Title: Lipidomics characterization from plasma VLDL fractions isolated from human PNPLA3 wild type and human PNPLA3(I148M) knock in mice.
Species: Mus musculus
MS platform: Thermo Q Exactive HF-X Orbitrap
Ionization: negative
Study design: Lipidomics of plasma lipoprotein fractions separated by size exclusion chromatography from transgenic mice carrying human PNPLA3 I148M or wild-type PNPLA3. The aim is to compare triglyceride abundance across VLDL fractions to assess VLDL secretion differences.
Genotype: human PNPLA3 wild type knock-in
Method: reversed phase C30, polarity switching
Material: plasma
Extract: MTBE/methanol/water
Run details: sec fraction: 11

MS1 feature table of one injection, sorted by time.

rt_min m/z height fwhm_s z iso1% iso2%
20.54 536.9292 6.8e4 10 - - -
20.54 758.9426 6.3e4 8 - - -
20.57 249.2136 1.1e5 4 - - -
20.57 276.1037 9.2e4 29 - - -
20.59 219.0984 7.8e4 7 - - -
20.59 385.1338 7.3e4 10 - - -
20.59 654.8270 6.7e4 6 - - -
20.59 221.1542 5.6e4 10 - - -
20.60 202.9179 1.1e5 39 - - -
20.60 390.8712 7.0e4 10 - - -
20.60 752.7207 5.5e4 9 - - -
20.60 239.1294 5.5e4 4 - - -
20.62 348.8699 1.8e5 5 - - -
20.62 371.1688 8.5e4 49 - - -
20.62 345.9829 7.6e4 29 - - -
20.65 566.5608 1.0e5 10 - - -
20.65 203.0206 8.6e4 16 - - -
20.65 286.1161 7.1e4 31 - - -
20.66 208.0725 9.2e4 18 - - -
20.66 525.4712 7.5e4 8 - - -
20.66 737.5819 7.2e4 27 - - -
20.66 258.1214 6.6e4 25 - - -
20.66 229.1084 5.9e4 5 - - -
20.68 490.8587 8.0e4 17 - - -
20.69 257.1256 8.8e4 39 - - -
20.69 710.6511 6.5e4 7 - - -
20.69 246.1211 5.6e4 10 - - -
20.70 756.9452 8.4e4 15 - - -
20.72 362.9415 8.3e4 8 - - -
20.72 209.9265 5.2e4 7 - - -
20.73 624.6028 1.0e5 14 - - -
20.73 426.9853 9.4e4 29 - - -
20.73 239.1295 8.3e4 10 - - -
20.75 594.5918 7.7e4 24 - - -
20.75 480.9603 6.5e4 14 - - -
20.76 248.9495 2.0e5 4 - - -
20.76 585.5352 1.0e5 59 - - -
20.76 584.8410 8.6e4 12 - - -
20.76 752.7212 7.7e4 5 - - -
20.76 317.9655 7.4e4 20 - - -
20.76 262.0751 7.1e4 7 - - -
20.78 384.0839 1.2e5 30 - - -
20.78 315.1425 7.0e4 16 - - -
20.79 224.9982 1.6e5 45 - - -
20.79 486.4235 8.5e4 25 - - -
20.79 421.9426 7.4e4 6 - - -
20.81 484.9551 1.4e5 52 - - -
20.81 314.1090 1.2e5 115 - - -
20.81 542.4862 1.1e5 37 - - -
20.81 249.1199 9.4e4 29 - - -
20.81 719.5874 7.1e4 11 - - -
20.81 454.4361 6.9e4 10 - - -
20.82 536.8640 1.7e5 17 - - -
20.82 212.9877 1.0e5 13 - - -
20.82 253.0891 1.0e5 7 - - -
20.82 456.8982 1.0e5 14 - - -
20.82 807.7807 7.8e4 5 - - -
20.82 301.0768 7.1e4 8 - - -
20.82 534.8671 6.8e4 10 - - -
20.82 472.9125 6.4e4 5 - - -
20.82 489.9299 6.2e4 7 - - -
20.83 472.9362 1.3e5 17 - - -
20.83 586.8382 9.8e4 68 - - -
20.83 460.8922 9.2e4 13 - - -
20.83 588.8356 8.9e4 18 - - -
20.83 542.8547 8.8e4 10 - - -
20.83 274.9767 8.6e4 8 - - -
20.83 663.6677 8.3e4 9 - - -
20.85 492.8564 1.1e5 17 - - -
20.85 494.8532 8.4e4 6 - - -
20.85 535.9350 8.3e4 5 - - -
20.85 506.8725 8.3e4 17 - - -
20.85 715.6136 6.7e4 11 - - -
20.85 356.9807 6.2e4 5 - - -
20.86 514.9215 1.1e5 58 - - -
20.86 779.7500 7.5e4 4 - - -
20.86 219.0983 6.7e4 12 - - -
20.86 362.9414 5.7e4 7 - - -
20.88 249.2138 1.2e5 12 - - -
20.88 225.8970 1.0e5 37 - - -
20.88 249.1500 7.6e4 10 - - -
20.89 249.1172 9.1e4 28 - - -
20.89 485.1621 8.6e4 25 - - -
20.89 596.5717 7.1e4 9 - - -
20.91 835.8121 8.6e4 11 - - -
20.91 247.7941 8.6e4 14 - - -
20.91 365.1353 7.8e4 17 - - -
20.92 468.4514 8.4e4 8 - - -
20.94 522.9112 1.2e5 19 - - -
20.94 248.8264 1.0e5 12 - - -
20.94 247.0941 8.5e4 35 - - -
20.94 385.1348 6.6e4 7 - - -
20.95 427.1566 8.9e4 22 - - -
20.95 536.9287 6.3e4 22 - - -
20.95 209.9266 5.5e4 12 - - -
20.97 557.8347 1.9e5 6 - - -
20.97 498.7853 1.5e5 7 - - -
20.97 752.7222 7.0e4 7 - - -
20.97 568.5405 6.5e4 12 - - -
20.97 208.0494 6.1e4 9 - - -
